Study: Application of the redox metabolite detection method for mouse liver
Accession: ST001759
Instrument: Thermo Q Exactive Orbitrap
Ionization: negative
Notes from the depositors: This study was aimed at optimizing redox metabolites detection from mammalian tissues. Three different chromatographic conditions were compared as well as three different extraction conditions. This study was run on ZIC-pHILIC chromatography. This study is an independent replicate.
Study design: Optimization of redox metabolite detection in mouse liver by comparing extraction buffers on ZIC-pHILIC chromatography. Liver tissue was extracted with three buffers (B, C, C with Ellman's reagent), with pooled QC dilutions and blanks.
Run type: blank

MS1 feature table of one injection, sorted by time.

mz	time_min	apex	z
169.098	12.91	1.8e4	-
234.872	12.94	2.6e4	-
75.045	12.94	1.7e4	-
127.015	12.94	1.6e4	-
111.009	12.98	8.1e4	-
92.025	12.98	2.1e4	-
197.118	12.98	2.0e4	-
310.902	12.98	1.8e4	-
97.029	12.98	1.8e4	-
161.046	12.98	1.8e4	-
252.892	12.98	1.7e4	-
167.037	12.98	1.7e4	-
233.924	12.98	1.6e4	-
304.918	13.00	1.8e4	-
235.904	13.02	2.9e4	-
196.936	13.02	2.6e4	-
298.914	13.02	2.5e4	-
188.954	13.02	2.5e4	-
165.031	13.02	2.2e4	-
211.145	13.02	2.1e4	-
190.919	13.05	3.6e4	-
165.056	13.05	1.7e4	-
336.899	13.05	1.6e4	-
431.031	13.05	1.6e4	-
99.009	13.09	8.8e4	-
116.035	13.09	2.7e4	-
114.936	13.09	2.2e4	-
125.900	13.13	2.4e4	-
130.087	13.13	2.4e4	-
235.954	13.13	2.0e4	-
242.176	13.13	2.0e4	-
126.020	13.13	1.6e4	-
125.024	13.16	2.0e4	-
213.150	13.16	1.8e4	-
201.077	13.16	1.8e4	-
213.113	13.16	1.7e4	-
424.982	13.20	4.8e4	-
221.182	13.20	3.1e4	-
309.174	13.20	1.9e4	-
158.976	13.20	1.8e4	-
187.134	13.20	1.7e4	-
206.163	13.20	1.7e4	-
165.092	13.20	1.7e4	-
121.041	13.20	1.6e4	-
167.108	13.24	2.4e4	-
120.045	13.24	1.9e4	-
143.035	13.24	1.8e4	-
207.103	13.24	1.6e4	-
296.883	13.27	3.4e4	-
148.962	13.27	3.1e4	-
188.954	13.27	2.6e4	-
111.020	13.27	2.6e4	-
162.092	13.27	1.7e4	-
253.144	13.27	1.7e4	-
424.982	13.31	8.7e4	-
512.269	13.31	5.6e4	-
496.274	13.31	5.5e4	-
396.960	13.31	5.3e4	-
624.971	13.31	3.7e4	-
140.981	13.31	1.7e4	-
123.946	13.31	1.6e4	-
256.890	13.33	5.8e4	-
144.992	13.35	1.9e4	-
268.924	13.35	1.8e4	-
86.025	13.35	1.7e4	-
168.949	13.38	1.8e4	-
431.030	13.38	1.7e4	-
94.030	13.38	1.6e4	-
308.882	13.38	1.6e4	-
158.935	13.38	1.6e4	-
116.072	13.42	2.7e4	-
120.972	13.42	2.6e4	-
388.834	13.42	1.6e4	-
96.977	13.45	6.3e4	-
324.988	13.45	3.3e4	-
428.826	13.45	1.7e4	-
74.994	13.49	4.3e4	-
221.182	13.49	3.4e4	-
280.905	13.49	2.8e4	-
141.056	13.49	2.7e4	-
181.087	13.49	1.8e4	-
156.955	13.49	1.7e4	-
83.014	13.53	2.4e4	-
161.046	13.53	2.2e4	-
213.150	13.53	2.2e4	-
197.097	13.53	2.0e4	-
221.118	13.53	2.0e4	-
207.103	13.53	1.6e4	-
99.009	13.56	7.7e4	-
173.045	13.56	1.9e4	-
139.015	13.56	1.8e4	-
126.020	13.56	1.7e4	-
220.936	13.60	2.0e4	-
239.202	13.60	2.0e4	-
108.045	13.64	2.2e4	-
236.174	13.64	2.1e4	-
137.941	13.64	2.1e4	-
166.040	13.64	2.1e4	-
192.103	13.64	1.9e4	-
112.999	13.64	1.6e4	-
